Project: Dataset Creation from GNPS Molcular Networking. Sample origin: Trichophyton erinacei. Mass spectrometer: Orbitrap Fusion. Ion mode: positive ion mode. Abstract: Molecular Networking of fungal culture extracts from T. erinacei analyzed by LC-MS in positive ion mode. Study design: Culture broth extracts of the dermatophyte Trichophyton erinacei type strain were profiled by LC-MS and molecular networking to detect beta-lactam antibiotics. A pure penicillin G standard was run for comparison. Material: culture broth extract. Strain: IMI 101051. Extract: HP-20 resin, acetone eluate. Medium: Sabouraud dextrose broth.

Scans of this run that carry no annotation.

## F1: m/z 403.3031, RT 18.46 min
m_z = [385.202, 347.293, 375.140, 386.162, 333.239, 291.257, 293.110, 181.142, 361.176, 319.253]
intensity = [100, 57, 51, 49, 48, 35, 30, 30, 30, 26]

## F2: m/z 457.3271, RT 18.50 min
m_z = [439.340, 421.324, 371.337, 440.332, 438.427, 353.253, 287.194, 293.104, 249.272, 193.174]
intensity = [100, 23, 18, 16, 10, 8, 5, 5, 4, 3]

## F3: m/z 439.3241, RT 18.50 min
m_z = [421.255, 353.280, 422.321, 299.279, 403.341, 341.236, 269.260, 201.177, 354.217, 187.152]
intensity = [100, 25, 20, 15, 14, 11, 11, 10, 10, 7]

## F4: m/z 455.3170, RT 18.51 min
m_z = [437.296, 438.307, 419.217, 369.261, 357.274, 420.209, 285.229, 297.135, 401.025, 331.137]
intensity = [100, 35, 28, 21, 11, 11, 8, 8, 7, 6]

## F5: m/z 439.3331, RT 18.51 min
m_z = [421.336, 353.266, 422.308, 403.277, 299.262, 269.213, 341.321, 201.211, 281.162, 203.219]
intensity = [100, 28, 17, 9, 8, 7, 7, 7, 5, 5]

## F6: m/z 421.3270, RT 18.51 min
m_z = [403.275, 335.224, 281.217, 404.248, 365.271, 253.139, 255.185, 187.234, 379.289, 323.111]
intensity = [100, 38, 33, 27, 19, 17, 15, 14, 14, 13]

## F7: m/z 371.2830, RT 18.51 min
m_z = [353.273, 354.178, 335.228, 285.291, 213.088, 147.025, 243.274, 149.141, 336.039, 283.183]
intensity = [100, 27, 16, 12, 9, 8, 8, 7, 6, 6]

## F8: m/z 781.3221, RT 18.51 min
m_z = [509.098, 619.293, 457.237, 347.099, 510.122, 620.247, 458.216, 661.356, 499.217, 348.058]
intensity = [100, 73, 57, 41, 20, 20, 13, 7, 5, 5]

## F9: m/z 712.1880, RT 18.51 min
m_z = [509.108, 550.120, 694.130, 510.120, 347.163, 695.084, 550.982, 388.154, 568.140, 610.139]
intensity = [100, 39, 19, 19, 11, 6, 6, 5, 3, 3]

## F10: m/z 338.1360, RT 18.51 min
m_z = [310.146, 292.098, 311.116, 293.046, 319.178, 309.306]
intensity = [100, 66, 17, 12, 2, 2]

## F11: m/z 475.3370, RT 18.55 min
m_z = [457.314, 439.373, 458.345, 421.310, 440.356, 389.240, 353.255, 371.220, 287.291, 422.283]
intensity = [100, 54, 14, 13, 11, 9, 4, 4, 3, 2]

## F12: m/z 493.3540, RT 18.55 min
m_z = [475.331, 457.377, 439.360, 474.426, 421.323]
intensity = [100, 37, 22, 5, 3]

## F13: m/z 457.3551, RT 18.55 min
m_z = [439.322, 421.322, 440.310, 371.276, 422.337, 353.403, 372.137, 215.146, 201.180, 299.278]
intensity = [100, 24, 21, 9, 5, 4, 3, 3, 3, 3]

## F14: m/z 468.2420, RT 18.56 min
m_z = [450.146, 449.301, 366.013, 451.145, 379.189, 329.187, 320.089, 432.159, 431.406, 348.197]
intensity = [100, 42, 26, 22, 16, 13, 13, 10, 10, 8]

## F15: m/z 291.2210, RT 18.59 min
m_z = [273.189, 255.169, 187.126, 264.072, 203.136, 201.161, 205.119, 263.093, 217.243, 245.228]
intensity = [100, 32, 21, 15, 12, 11, 9, 9, 6, 5]

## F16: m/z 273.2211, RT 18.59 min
m_z = [255.181, 187.116, 201.197, 256.101, 213.226, 199.172, 217.207, 175.067, 215.221, 173.127]
intensity = [100, 87, 23, 19, 17, 17, 16, 14, 13, 10]

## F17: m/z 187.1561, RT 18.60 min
m_z = [145.097, 159.121, 131.112, 146.062, 105.081, 81.076, 160.103, 95.023, 172.128]
intensity = [100, 32, 15, 13, 4, 4, 4, 3, 2]

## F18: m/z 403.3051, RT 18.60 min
m_z = [385.263, 386.204, 347.228, 375.199, 367.276, 279.175, 319.280, 361.222, 321.231, 267.295]
intensity = [100, 31, 30, 24, 22, 18, 17, 16, 14, 14]

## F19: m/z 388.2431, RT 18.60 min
m_z = [342.190, 343.268, 244.090, 370.149, 324.246, 371.113, 272.071, 369.117, 359.067, 274.073]
intensity = [100, 28, 17, 13, 7, 5, 3, 3, 2, 2]

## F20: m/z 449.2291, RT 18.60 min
m_z = [318.143, 279.182, 171.058, 431.185, 403.200, 336.167, 319.113, 280.146, 290.112, 205.121]
intensity = [100, 84, 24, 21, 18, 16, 16, 13, 6, 5]

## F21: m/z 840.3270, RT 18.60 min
m_z = [523.239, 812.293, 693.322, 452.173, 822.319, 524.225, 813.310, 823.403, 694.188, 453.159]
intensity = [100, 42, 38, 29, 20, 12, 10, 8, 7, 7]

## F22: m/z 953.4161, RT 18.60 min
m_z = [675.287, 676.259, 840.272, 523.221, 839.334, 452.196, 935.386, 812.250, 431.124, 936.350]
intensity = [100, 30, 16, 9, 7, 6, 6, 5, 5, 5]

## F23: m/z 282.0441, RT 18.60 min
m_z = [253.071, 254.023, 224.050, 225.043, 252.022, 255.001, 236.053, 152.030, 226.026, 180.011]
intensity = [100, 94, 74, 46, 31, 17, 12, 12, 10, 7]

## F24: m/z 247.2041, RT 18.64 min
m_z = [229.202, 161.119, 159.106, 187.164, 219.155, 173.090, 175.133, 145.122, 149.114, 189.080]
intensity = [100, 39, 13, 10, 10, 9, 7, 6, 5, 5]

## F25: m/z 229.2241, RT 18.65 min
m_z = [173.077, 159.094, 187.153, 145.108, 147.099, 201.210, 133.134, 121.085, 119.102, 161.144]
intensity = [100, 83, 65, 36, 27, 24, 23, 14, 13, 12]

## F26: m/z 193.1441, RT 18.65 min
m_z = [175.097, 121.157, 107.120, 105.090, 135.060, 151.091, 119.126, 93.051, 133.101, 71.060]
intensity = [100, 53, 29, 19, 18, 17, 16, 12, 12, 12]

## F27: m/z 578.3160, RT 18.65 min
m_z = [560.277, 548.302, 561.253, 457.307, 518.268, 318.144, 559.294, 439.282, 549.294, 261.151]
intensity = [100, 68, 59, 45, 30, 29, 28, 27, 26, 25]

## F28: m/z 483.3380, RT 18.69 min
m_z = [175.102, 233.191, 291.203, 425.246, 309.173, 349.200, 367.245, 251.164, 464.150, 407.183]
intensity = [100, 98, 45, 38, 38, 19, 19, 13, 10, 9]

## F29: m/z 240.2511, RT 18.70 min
m_z = [212.119, 199.057, 182.897, 159.085, 185.087, 197.144, 184.113, 226.034, 71.997, 196.015]
intensity = [100, 90, 44, 41, 35, 31, 30, 29, 28, 23]

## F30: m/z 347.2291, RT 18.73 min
m_z = [329.291, 209.180, 195.089, 330.383, 209.789, 223.248, 220.054, 224.178, 251.209, 205.989]
intensity = [100, 44, 19, 12, 8, 4, 3, 3, 2, 2]

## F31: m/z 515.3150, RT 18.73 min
m_z = [343.226, 497.375, 344.132, 498.301, 347.158, 329.278, 487.071, 496.310, 486.164, 479.275]
intensity = [100, 56, 28, 22, 15, 11, 8, 5, 4, 4]

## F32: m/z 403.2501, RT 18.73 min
m_z = [385.220, 356.249, 384.218, 375.168, 347.217, 357.200, 333.209, 361.311, 386.108, 321.195]
intensity = [100, 57, 52, 49, 44, 34, 29, 28, 27, 25]

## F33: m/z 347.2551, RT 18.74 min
m_z = [329.234, 311.207, 261.182, 293.207, 229.108, 189.079, 249.178, 203.156, 319.206, 231.178]
intensity = [100, 32, 17, 8, 7, 7, 6, 6, 6, 6]

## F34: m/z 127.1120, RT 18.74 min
m_z = [99.078, 82.047, 71.002, 70.057, 98.008, 100.056, 108.971, 110.071]
intensity = [100, 49, 16, 15, 7, 4, 3, 2]

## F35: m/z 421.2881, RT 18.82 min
m_z = [403.334, 335.242, 281.220, 393.276, 336.144, 365.209, 394.223, 361.233, 404.246, 253.163]
intensity = [100, 56, 47, 29, 25, 25, 23, 21, 21, 20]

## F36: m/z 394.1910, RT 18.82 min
m_z = [309.078, 326.048, 308.125, 310.107, 376.225, 327.015, 338.085, 377.223]
intensity = [100, 48, 21, 17, 9, 8, 4, 2]

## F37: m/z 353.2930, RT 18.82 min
m_z = [335.185, 267.197, 213.167, 227.124, 185.138, 279.221, 268.284, 336.226, 225.195, 199.142]
intensity = [100, 89, 62, 46, 29, 28, 27, 26, 23, 21]

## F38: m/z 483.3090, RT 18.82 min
m_z = [233.115, 175.078, 291.193, 309.242, 425.274, 464.210, 349.141, 367.223, 251.098, 465.231]
intensity = [100, 74, 63, 41, 36, 23, 21, 19, 13, 10]

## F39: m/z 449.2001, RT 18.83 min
m_z = [318.128, 279.155, 171.087, 431.207, 336.200, 319.095, 280.080, 403.152, 290.109, 432.013]
intensity = [100, 86, 23, 22, 21, 20, 17, 17, 7, 4]

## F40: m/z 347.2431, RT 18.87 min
m_z = [291.127, 209.110, 329.262, 330.241, 209.820, 292.040, 233.777, 311.218, 330.881]
intensity = [100, 98, 68, 14, 8, 7, 3, 3, 2]

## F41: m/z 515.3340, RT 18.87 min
m_z = [497.325, 343.133, 361.152, 498.419, 329.186, 330.132, 479.343, 344.096, 277.322, 194.218]
intensity = [100, 50, 47, 30, 28, 13, 12, 12, 11, 11]

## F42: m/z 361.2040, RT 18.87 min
m_z = [209.100, 194.058, 195.088, 189.219, 343.179, 219.070, 260.115, 277.115, 272.061, 261.271]
intensity = [100, 97, 60, 43, 33, 31, 31, 20, 12, 10]

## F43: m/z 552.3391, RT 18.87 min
m_z = [534.359, 535.331, 533.360, 516.267, 515.261]
intensity = [100, 57, 41, 3, 2]

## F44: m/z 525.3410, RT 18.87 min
m_z = [507.282, 489.301, 471.258, 281.145, 506.492, 365.114, 508.181, 347.240, 453.288, 227.107]
intensity = [100, 62, 21, 10, 8, 5, 4, 4, 3, 3]

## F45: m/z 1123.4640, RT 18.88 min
m_z = [601.316, 1010.392, 840.305, 953.354, 1011.361, 573.378, 488.281, 954.417, 523.257, 841.348]
intensity = [100, 97, 80, 75, 51, 35, 32, 30, 22, 20]

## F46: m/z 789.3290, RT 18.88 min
m_z = [601.244, 602.225, 573.279, 574.297, 583.339, 431.275, 584.334, 403.352, 715.167]
intensity = [100, 34, 32, 11, 5, 4, 3, 3, 3]

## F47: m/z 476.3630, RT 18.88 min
m_z = [458.333, 440.331, 390.281, 422.349, 459.272, 372.283, 441.370, 457.689, 354.263, 389.345]
intensity = [100, 41, 11, 9, 9, 5, 4, 3, 3, 2]

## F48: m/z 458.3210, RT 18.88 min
m_z = [440.393, 422.319, 441.344, 372.296, 354.205, 288.234, 423.453, 287.224, 370.367, 360.294]
intensity = [100, 24, 13, 8, 6, 4, 3, 3, 3, 3]

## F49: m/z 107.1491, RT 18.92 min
m_z = [79.082, 91.002, 92.007]
intensity = [100, 59, 3]

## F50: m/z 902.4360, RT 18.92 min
m_z = [449.197, 771.395, 753.294, 450.226, 884.446, 883.520, 318.116, 454.322, 426.461, 866.489]
intensity = [100, 23, 13, 13, 11, 9, 7, 6, 5, 5]

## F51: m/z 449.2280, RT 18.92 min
m_z = [318.121, 279.203, 171.078, 431.216, 336.134, 403.205, 319.060, 280.240, 337.112, 290.051]
intensity = [100, 97, 28, 25, 21, 17, 17, 13, 5, 5]

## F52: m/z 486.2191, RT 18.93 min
m_z = [458.250, 468.136, 459.277, 467.254, 440.201, 430.111, 412.230, 340.171, 232.168, 469.105]
intensity = [100, 21, 16, 8, 6, 4, 4, 3, 3, 3]

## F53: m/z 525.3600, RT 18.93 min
m_z = [507.343, 489.360, 471.247, 365.180, 347.289, 453.237, 329.260, 281.219, 490.335]
intensity = [100, 54, 14, 13, 12, 4, 3, 3, 2]

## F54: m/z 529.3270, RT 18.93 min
m_z = [475.325, 493.316, 457.308, 511.336, 439.352, 333.231, 351.194, 476.390]
intensity = [100, 85, 28, 16, 7, 5, 4, 2]

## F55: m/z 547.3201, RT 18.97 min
m_z = [529.320, 375.186, 530.324, 277.108, 376.209, 528.334, 279.112, 511.335, 349.056, 363.216]
intensity = [100, 30, 29, 17, 12, 11, 10, 8, 8, 6]

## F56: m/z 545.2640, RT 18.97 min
m_z = [527.297, 529.300, 528.236, 509.285, 530.332, 361.331, 375.288, 510.270, 501.371, 483.537]
intensity = [100, 77, 63, 29, 27, 24, 22, 18, 17, 13]

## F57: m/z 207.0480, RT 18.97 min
m_z = [189.105, 179.061, 178.167, 180.079, 164.061, 164.943, 188.019, 136.071, 162.869, 150.852]
intensity = [100, 68, 51, 47, 44, 35, 27, 22, 19, 16]

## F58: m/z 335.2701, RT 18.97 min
m_z = [317.208, 318.209, 253.077, 235.244, 316.335, 227.127, 307.216, 279.204, 261.193, 289.225]
intensity = [100, 16, 12, 9, 8, 7, 7, 6, 5, 4]

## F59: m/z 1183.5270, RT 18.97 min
m_z = [1165.519, 1166.553, 1155.506, 769.331, 882.430, 1052.408, 995.414, 601.308, 883.365, 1156.403]
intensity = [100, 57, 31, 31, 24, 21, 18, 17, 15, 15]

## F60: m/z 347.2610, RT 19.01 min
m_z = [291.185, 329.245, 292.170, 251.073, 209.059, 195.038, 251.864, 209.864]
intensity = [100, 19, 19, 18, 18, 3, 3, 3]

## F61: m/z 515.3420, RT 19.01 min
m_z = [497.292, 498.268, 343.232, 329.191, 344.208, 277.227, 499.338, 194.088, 469.207, 361.204]
intensity = [100, 46, 34, 14, 12, 11, 11, 9, 8, 7]

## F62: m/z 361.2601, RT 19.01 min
m_z = [277.103, 278.194, 208.958, 343.148, 192.952, 223.161, 348.113, 263.950, 210.127, 194.246]
intensity = [100, 22, 11, 10, 8, 7, 6, 5, 3, 2]

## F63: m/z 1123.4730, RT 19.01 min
m_z = [1010.400, 601.267, 840.346, 1011.366, 953.425, 573.394, 488.270, 523.242, 954.346, 841.322]
intensity = [100, 87, 55, 46, 44, 36, 28, 23, 22, 22]

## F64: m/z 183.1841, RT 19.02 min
m_z = [155.149, 156.104, 127.116, 139.141, 70.013, 86.113, 178.085]
intensity = [100, 11, 11, 8, 7, 2, 2]

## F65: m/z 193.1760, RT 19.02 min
m_z = [175.154, 105.024, 166.123, 165.117, 151.036, 176.102, 133.169, 179.176, 137.996, 152.063]
intensity = [100, 33, 26, 23, 16, 13, 12, 9, 9, 7]

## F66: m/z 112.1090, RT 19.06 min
m_z = [85.021, 71.036, 83.000, 57.952]
intensity = [100, 23, 13, 5]

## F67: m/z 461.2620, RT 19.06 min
m_z = [307.244, 263.210, 443.281, 415.262, 289.176, 165.080, 433.312, 308.177, 444.265, 416.315]
intensity = [100, 50, 45, 34, 19, 19, 18, 16, 12, 9]

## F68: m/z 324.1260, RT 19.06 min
m_z = [239.053, 256.041, 257.037, 239.996, 306.089, 268.092, 211.071, 258.033]
intensity = [100, 23, 21, 15, 8, 7, 3, 3]

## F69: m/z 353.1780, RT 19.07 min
m_z = [307.230, 324.174, 335.217, 325.146, 334.322, 306.096, 239.105, 317.202, 243.099, 308.133]
intensity = [100, 94, 71, 44, 24, 16, 13, 12, 12, 11]

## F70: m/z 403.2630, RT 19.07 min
m_z = [385.240, 358.230, 347.232, 376.103, 319.197, 361.273, 305.187, 386.227, 375.078, 384.287]
intensity = [100, 60, 58, 53, 51, 48, 42, 39, 37, 37]

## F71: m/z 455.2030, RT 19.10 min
m_z = [387.096, 437.177, 254.087, 399.145, 427.163, 438.165, 369.122, 241.084, 322.138, 242.065]
intensity = [100, 98, 88, 69, 39, 29, 27, 22, 21, 19]

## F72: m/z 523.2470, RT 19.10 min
m_z = [467.165, 455.156, 322.157, 505.261, 468.134, 309.145, 456.147, 310.108, 454.153, 323.105]
intensity = [100, 90, 51, 25, 24, 21, 18, 11, 11, 11]

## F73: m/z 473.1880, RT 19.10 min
m_z = [455.194, 456.132, 327.119, 387.131, 405.134, 417.147, 399.136, 454.413, 404.061, 328.125]
intensity = [100, 24, 12, 11, 7, 5, 4, 3, 3, 3]

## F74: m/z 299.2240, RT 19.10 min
m_z = [281.197, 217.179, 271.198, 225.161, 253.119, 257.142, 282.164, 239.186, 213.244, 218.190]
intensity = [100, 93, 34, 32, 29, 25, 24, 19, 19, 19]

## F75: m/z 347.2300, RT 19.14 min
m_z = [291.283, 292.172, 251.153, 209.126, 329.288, 210.146, 330.198]
intensity = [100, 19, 17, 14, 9, 6, 4]

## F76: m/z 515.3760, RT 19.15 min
m_z = [497.288, 498.342, 343.202, 329.178, 344.319, 361.156, 194.129, 362.138, 496.279, 499.371]
intensity = [100, 35, 15, 7, 6, 6, 4, 4, 4, 3]

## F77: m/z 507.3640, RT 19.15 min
m_z = [489.321, 471.268, 453.296, 488.466, 211.116, 490.297, 239.112, 323.256, 472.128, 347.249]
intensity = [100, 45, 15, 6, 6, 5, 4, 4, 3, 3]

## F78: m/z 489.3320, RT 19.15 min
m_z = [471.356, 453.267, 435.269, 221.178, 472.319, 211.143, 403.316, 193.223, 470.442, 263.207]
intensity = [100, 35, 12, 7, 6, 6, 4, 4, 3, 3]

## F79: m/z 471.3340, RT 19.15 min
m_z = [453.302, 435.335, 454.326, 385.216, 399.237, 311.154, 301.236, 211.094, 327.197, 221.107]
intensity = [100, 20, 19, 16, 5, 5, 5, 4, 4, 4]

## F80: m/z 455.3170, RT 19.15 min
m_z = [437.287, 438.324, 369.226, 419.274, 387.175, 399.129, 254.093, 285.259, 370.105, 201.125]
intensity = [100, 24, 19, 15, 14, 13, 10, 7, 7, 6]

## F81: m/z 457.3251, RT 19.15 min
m_z = [439.378, 438.369, 421.306, 371.284, 440.400, 353.230, 299.245, 370.208, 422.394, 420.396]
intensity = [100, 36, 21, 14, 13, 7, 7, 6, 5, 4]

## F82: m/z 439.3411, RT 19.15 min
m_z = [421.333, 353.287, 422.286, 420.343, 269.216, 299.173, 201.189, 335.300, 203.214, 229.277]
intensity = [100, 27, 19, 18, 12, 10, 10, 8, 6, 5]

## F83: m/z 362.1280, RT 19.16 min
m_z = [291.128, 292.092, 309.114, 344.094, 263.015, 310.086, 345.066]
intensity = [100, 19, 10, 7, 6, 3, 2]

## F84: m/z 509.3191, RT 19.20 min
m_z = [491.314, 473.291, 455.309, 490.532, 492.246, 474.205, 437.280, 211.061]
intensity = [100, 69, 20, 5, 4, 4, 4, 2]

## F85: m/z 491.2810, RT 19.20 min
m_z = [473.332, 455.301, 437.302, 472.547, 474.256, 369.232, 419.259, 351.310, 454.279]
intensity = [100, 56, 14, 7, 4, 4, 4, 2, 2]

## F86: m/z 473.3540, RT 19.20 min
m_z = [455.309, 437.328, 456.267, 419.342, 193.227, 285.163, 143.128, 221.121, 369.267, 454.671]
intensity = [100, 35, 25, 8, 6, 6, 5, 5, 4, 4]

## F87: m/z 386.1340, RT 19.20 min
m_z = [358.130, 340.146, 359.103, 341.075, 367.179, 357.244, 368.151]
intensity = [100, 75, 25, 17, 5, 3, 2]

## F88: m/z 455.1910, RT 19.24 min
m_z = [387.103, 437.150, 254.058, 399.134, 427.173, 438.216, 369.058, 388.058, 241.172, 322.144]
intensity = [100, 99, 90, 53, 37, 32, 29, 22, 22, 20]

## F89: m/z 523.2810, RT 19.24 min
m_z = [467.215, 455.151, 322.131, 505.307, 456.224, 309.133, 468.219, 454.162, 266.093, 453.123]
intensity = [100, 95, 48, 31, 27, 27, 25, 14, 14, 12]

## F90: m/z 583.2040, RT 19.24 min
m_z = [524.222, 525.203, 565.199, 523.241, 510.208, 566.202, 511.203, 451.170, 505.163, 526.222]
intensity = [100, 40, 31, 23, 15, 11, 10, 7, 4, 3]

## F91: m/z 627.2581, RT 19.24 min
m_z = [583.241, 584.236, 609.223, 610.202, 568.256, 569.204, 524.241, 585.239, 567.263, 554.174]
intensity = [100, 59, 27, 23, 19, 8, 5, 5, 5, 3]

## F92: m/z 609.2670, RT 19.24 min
m_z = [609.263, 550.231, 591.226, 565.219, 551.294, 555.196, 549.215, 592.239, 537.241, 536.194]
intensity = [100, 78, 35, 33, 32, 23, 20, 16, 14, 11]

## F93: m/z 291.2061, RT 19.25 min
m_z = [273.218, 255.211, 263.096, 187.153, 203.242, 205.238, 201.193, 217.177, 281.059, 127.037]
intensity = [100, 26, 22, 21, 11, 8, 8, 6, 6, 5]

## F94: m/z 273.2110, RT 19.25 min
m_z = [255.210, 187.189, 201.130, 175.064, 199.172, 245.180, 215.255, 213.171, 256.146, 185.139]
intensity = [100, 85, 26, 18, 13, 12, 11, 11, 11, 11]

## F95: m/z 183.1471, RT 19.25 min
m_z = [155.180, 138.159, 127.084, 70.045, 156.136, 139.123, 86.087]
intensity = [100, 87, 14, 6, 6, 5, 2]

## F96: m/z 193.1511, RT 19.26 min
m_z = [175.107, 165.076, 105.019, 70.024, 166.094, 133.079, 151.112, 135.113, 152.016, 121.008]
intensity = [100, 30, 30, 20, 18, 16, 12, 11, 10, 9]

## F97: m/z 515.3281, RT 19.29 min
m_z = [497.354, 498.337, 343.078, 361.315, 329.242, 487.293, 194.101, 472.199, 263.938, 427.324]
intensity = [100, 43, 21, 15, 7, 7, 5, 5, 5, 4]

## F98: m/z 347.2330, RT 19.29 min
m_z = [291.128, 292.134, 329.129, 251.171, 290.111, 330.074, 337.112, 209.213, 345.056]
intensity = [100, 14, 11, 8, 5, 3, 2, 2, 2]

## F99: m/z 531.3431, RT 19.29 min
m_z = [513.383, 476.096, 514.336, 361.284, 193.835, 515.087, 249.182, 365.242, 219.215, 519.327]
intensity = [100, 13, 12, 10, 7, 6, 5, 5, 5, 5]

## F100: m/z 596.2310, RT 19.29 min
m_z = [537.216, 523.174, 538.225, 524.191, 551.222, 581.197, 536.214, 552.201, 582.198, 553.024]
intensity = [100, 68, 36, 28, 20, 18, 11, 11, 6, 4]
